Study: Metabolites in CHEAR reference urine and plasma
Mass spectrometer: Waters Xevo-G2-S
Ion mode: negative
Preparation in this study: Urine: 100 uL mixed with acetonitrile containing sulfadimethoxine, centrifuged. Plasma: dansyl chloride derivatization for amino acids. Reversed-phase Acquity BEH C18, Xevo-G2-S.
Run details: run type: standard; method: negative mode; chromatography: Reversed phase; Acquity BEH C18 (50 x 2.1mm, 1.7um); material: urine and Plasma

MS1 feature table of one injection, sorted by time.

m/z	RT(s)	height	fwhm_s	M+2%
341.000	284	3.6e3	28	-
349.003	284	1.9e3	8	-
369.005	284	1.7e3	8	-
471.014	284	1.7e3	11	-
721.035	284	1.6e3	12	-
298.984	284	1.5e3	8	-
179.881	284	1.5e3	8	-
589.008	284	1.5e3	17	-
300.992	285	3.2e3	8	-
341.008	285	2.7e3	10	-
129.932	285	2.6e3	8	-
298.998	285	2.5e3	7	-
413.008	285	2.5e3	18	-
302.992	285	2.4e3	6	-
284.997	285	2.4e3	43	-
310.994	285	1.9e3	13	-
675.022	285	1.7e3	16	-
527.006	285	1.7e3	6	-
433.019	285	1.7e3	14	-
463.027	285	1.6e3	11	-
303.010	285	1.6e3	21	-
381.015	285	1.6e3	18	-
469.033	285	1.5e3	18	-
320.984	285	1.5e3	10	-
577.016	285	1.5e3	8	-
745.020	285	1.4e3	7	-
405.001	286	2.6e3	32	-
248.995	286	2.2e3	10	-
280.994	286	2.1e3	13	-
345.007	286	2.1e3	7	-
459.003	286	2.0e3	7	-
256.985	286	2.0e3	9	-
537.013	286	2.0e3	18	-
224.999	286	2.0e3	24	-
216.855	286	1.9e3	28	-
553.013	286	1.8e3	22	-
355.018	286	1.7e3	11	-
567.002	286	1.7e3	7	-
456.997	286	1.6e3	6	-
478.998	286	1.5e3	13	-
272.997	286	1.5e3	8	-
663.023	286	1.4e3	11	-
385.017	286	1.4e3	20	-
261.000	286	1.4e3	7	-
467.016	286	1.4e3	6	-
356.992	287	3.3e3	12	-
196.899	287	2.9e3	30	-
462.999	287	2.8e3	6	-
513.019	287	2.5e3	9	-
202.994	287	2.5e3	39	-
408.982	287	2.1e3	23	-
488.987	287	2.0e3	17	-
637.009	287	2.0e3	23	-
380.998	287	1.9e3	7	-
466.993	287	1.8e3	7	-
403.002	287	1.8e3	16	-
373.022	287	1.7e3	9	-
322.979	287	1.6e3	9	-
549.021	287	1.6e3	18	-
639.012	287	1.6e3	9	-
155.864	287	1.5e3	4	-
567.027	287	1.5e3	7	-
292.981	287	1.4e3	11	-
436.984	287	1.4e3	14	-
901.042	287	1.4e3	6	-
357.003	288	2.7e3	23	-
399.009	288	2.5e3	13	-
396.993	288	2.2e3	25	-
257.007	288	1.5e3	15	-
405.023	288	1.5e3	7	-
455.023	288	1.5e3	25	-
306.979	288	1.5e3	20	-
296.997	289	3.4e3	19	-
358.992	289	3.0e3	15	-
449.001	289	2.0e3	7	-
354.998	289	2.0e3	16	-
386.991	289	2.0e3	9	-
401.008	289	2.0e3	23	-
649.003	289	1.9e3	6	-
244.992	289	1.8e3	18	-
565.006	289	1.8e3	17	-
711.007	289	1.6e3	9	-
571.028	289	1.5e3	22	-
179.886	289	1.5e3	7	-
402.987	289	1.4e3	9	-
228.990	290	3.2e3	19	-
509.015	290	2.4e3	28	-
194.906	290	2.2e3	16	-
344.987	290	2.1e3	8	-
339.010	290	2.1e3	12	-
306.995	290	2.0e3	7	-
431.018	290	1.7e3	7	-
487.021	290	1.7e3	11	-
617.005	290	1.5e3	10	-
425.012	290	1.4e3	5	-
359.014	290	1.4e3	21	-
526.994	290	1.4e3	19	-
252.993	291	2.6e3	16	-
505.012	291	2.4e3	6	-
304.988	291	2.1e3	13	-
349.009	291	1.9e3	14	-
489.014	291	1.9e3	30	-
547.030	291	1.9e3	11	-
599.030	291	1.7e3	11	-
477.025	291	1.6e3	11	-
549.007	291	1.5e3	17	-
223.002	291	1.5e3	4	-
251.004	291	1.4e3	8	-
290.996	292	2.4e3	11	-
342.989	292	2.3e3	16	-
317.008	292	2.2e3	8	-
320.999	292	2.1e3	20	-
325.006	292	2.0e3	6	-
465.004	292	2.0e3	24	-
323.012	292	2.0e3	9	-
334.984	292	1.9e3	8	-
551.020	292	1.8e3	14	-
355.021	292	1.6e3	14	-
743.038	292	1.5e3	19	-
257.001	292	1.5e3	7	-
485.013	292	1.4e3	7	-
278.988	293	2.6e3	13	-
268.988	293	2.1e3	29	-
411.001	293	2.1e3	12	-
400.986	293	2.0e3	21	-
647.014	293	2.0e3	33	-
235.003	293	1.9e3	9	-
236.998	293	1.7e3	24	-
607.013	293	1.7e3	19	-
415.003	293	1.7e3	7	-
521.016	293	1.7e3	7	-
554.996	293	1.6e3	14	-
350.981	293	1.6e3	13	-
309.001	294	3.1e3	43	-
519.006	294	3.1e3	18	-
305.007	294	2.2e3	14	-
283.001	294	2.2e3	12	-
424.988	294	2.1e3	24	-
695.033	294	1.8e3	10	-
601.017	294	1.8e3	12	-
192.986	294	1.8e3	8	-
155.867	294	1.7e3	5	-
216.994	294	1.7e3	8	-
247.004	294	1.6e3	4	-
98.956	294	1.5e3	25	-
629.010	294	1.5e3	6	-
418.976	294	1.4e3	11	-
294.978	294	1.4e3	9	-
431.027	294	1.4e3	6	-
625.000	294	1.4e3	17	-
300.997	295	3.4e3	22	-
129.935	295	2.5e3	33	-
388.996	295	2.4e3	6	-
226.991	295	2.4e3	21	-
461.006	295	1.8e3	43	-
318.980	295	1.8e3	16	-
190.928	295	1.8e3	43	-
490.999	295	1.7e3	11	-
539.006	295	1.6e3	20	-
567.009	295	1.6e3	7	-
444.986	295	1.6e3	14	-
633.009	295	1.5e3	21	-
499.022	295	1.4e3	8	-
423.007	296	3.1e3	6	-
350.993	296	3.0e3	38	-
433.000	296	2.3e3	13	-
307.005	296	2.3e3	20	-
120.056	296	2.1e3	140	-
457.003	296	2.0e3	12	-
398.992	296	1.9e3	14	-
459.006	296	1.8e3	6	-
469.020	296	1.6e3	24	-
745.024	296	1.6e3	7	-
234.996	296	1.5e3	6	-
835.031	296	1.5e3	12	-
625.014	296	1.4e3	8	-
340.979	296	1.4e3	12	-
580.992	296	1.4e3	14	-
254.923	296	1.4e3	8	-
549.020	296	1.4e3	10	-
344.995	297	3.4e3	7	-
455.013	297	2.6e3	23	-
332.988	297	2.0e3	6	-
256.991	297	1.9e3	9	-
260.995	297	1.8e3	19	-
266.995	297	1.8e3	4	-
585.007	297	1.7e3	14	-
521.000	297	1.7e3	4	-
231.007	297	1.6e3	14	-
240.984	297	1.6e3	13	-
577.000	297	1.5e3	8	-
645.016	297	1.4e3	13	-
675.038	297	1.4e3	10	-
273.019	297	1.4e3	11	-
231.931	298	2.3e3	7	-
393.003	298	2.3e3	29	-
533.025	298	2.1e3	14	-
489.002	298	2.0e3	7	-
573.016	298	1.9e3	8	-
429.016	298	1.6e3	9	-
